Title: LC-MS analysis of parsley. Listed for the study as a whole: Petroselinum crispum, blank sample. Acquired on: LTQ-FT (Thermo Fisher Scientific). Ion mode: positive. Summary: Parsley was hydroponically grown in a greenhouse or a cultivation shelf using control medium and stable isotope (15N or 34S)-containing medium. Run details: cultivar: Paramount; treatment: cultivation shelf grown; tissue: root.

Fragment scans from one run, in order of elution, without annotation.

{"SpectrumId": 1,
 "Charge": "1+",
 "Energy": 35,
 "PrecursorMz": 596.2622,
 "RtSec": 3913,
 "msms": {"436.351": 5, "437.358": 4, "451.272": 5, "469.260": 3, "564.711": 17, "565.318": 100, "566.344": 56, "579.531": 6, "580.380": 4}}

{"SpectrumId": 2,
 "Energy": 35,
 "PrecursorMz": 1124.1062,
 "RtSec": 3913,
 "msms": {"573.234": 36, "669.246": 33, "779.269": 37, "881.154": 31, "891.206": 37, "996.075": 57, "1006.461": 45, "1019.906": 42, "1085.028": 43, "1105.559": 100}}

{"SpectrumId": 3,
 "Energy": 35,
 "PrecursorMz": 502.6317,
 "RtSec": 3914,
 "msms": {"166.149": 48, "167.118": 11, "244.263": 23, "348.253": 16, "427.197": 10, "428.491": 9, "458.441": 15, "484.434": 100, "485.459": 35, "493.159": 14}}

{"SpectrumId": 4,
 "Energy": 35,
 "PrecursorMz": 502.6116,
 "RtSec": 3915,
 "msms": {"166.079": 100, "244.078": 27, "420.300": 14, "427.281": 15, "457.285": 11, "461.279": 11, "466.284": 12, "484.411": 98, "492.984": 24, "493.906": 13}}

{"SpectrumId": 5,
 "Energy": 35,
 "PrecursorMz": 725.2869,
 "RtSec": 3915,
 "msms": {"277.234": 8, "303.166": 5, "320.226": 19, "449.263": 17, "527.276": 7, "577.767": 5, "578.415": 20, "594.155": 4, "596.372": 100, "707.498": 16}}

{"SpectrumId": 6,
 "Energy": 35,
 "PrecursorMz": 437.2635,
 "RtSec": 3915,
 "msms": {"291.204": 9, "308.220": 4, "321.221": 5, "363.658": 10, "388.307": 25, "418.328": 13, "419.341": 100, "420.345": 95, "428.057": 13, "428.750": 4}}

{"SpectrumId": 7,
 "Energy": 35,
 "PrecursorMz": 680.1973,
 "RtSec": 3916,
 "msms": {"404.164": 18, "496.538": 25, "533.728": 23, "551.387": 19, "600.146": 17, "621.580": 32, "648.760": 28, "661.379": 72, "662.330": 100, "663.621": 38}}

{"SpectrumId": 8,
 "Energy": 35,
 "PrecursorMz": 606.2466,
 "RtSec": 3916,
 "msms": {"503.257": 10, "531.290": 100, "587.336": 6, "588.347": 12, "596.923": 3}}

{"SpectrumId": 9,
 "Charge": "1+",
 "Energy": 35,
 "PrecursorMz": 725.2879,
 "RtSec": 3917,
 "msms": {"277.202": 10, "303.149": 6, "320.146": 11, "449.362": 13, "578.195": 16, "596.365": 100, "707.442": 11}}

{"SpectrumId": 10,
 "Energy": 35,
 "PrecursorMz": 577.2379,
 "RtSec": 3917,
 "msms": {"401.260": 54, "403.379": 16, "407.336": 10, "431.396": 7, "448.362": 8, "513.514": 8, "541.305": 9, "558.351": 13, "559.416": 100, "560.315": 7}}

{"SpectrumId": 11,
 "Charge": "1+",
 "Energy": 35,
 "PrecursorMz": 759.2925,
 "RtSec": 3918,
 "msms": {"563.264": 8, "594.330": 11, "595.221": 19, "612.345": 22, "613.411": 34, "614.450": 4, "630.280": 74, "631.427": 100, "724.441": 6, "742.281": 7}}

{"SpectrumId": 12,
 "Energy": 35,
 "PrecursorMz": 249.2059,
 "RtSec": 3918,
 "msms": {"114.947": 34, "117.144": 8, "172.940": 100, "175.029": 11, "191.030": 5, "203.068": 13, "204.247": 6, "221.101": 11, "231.113": 46, "232.007": 7}}
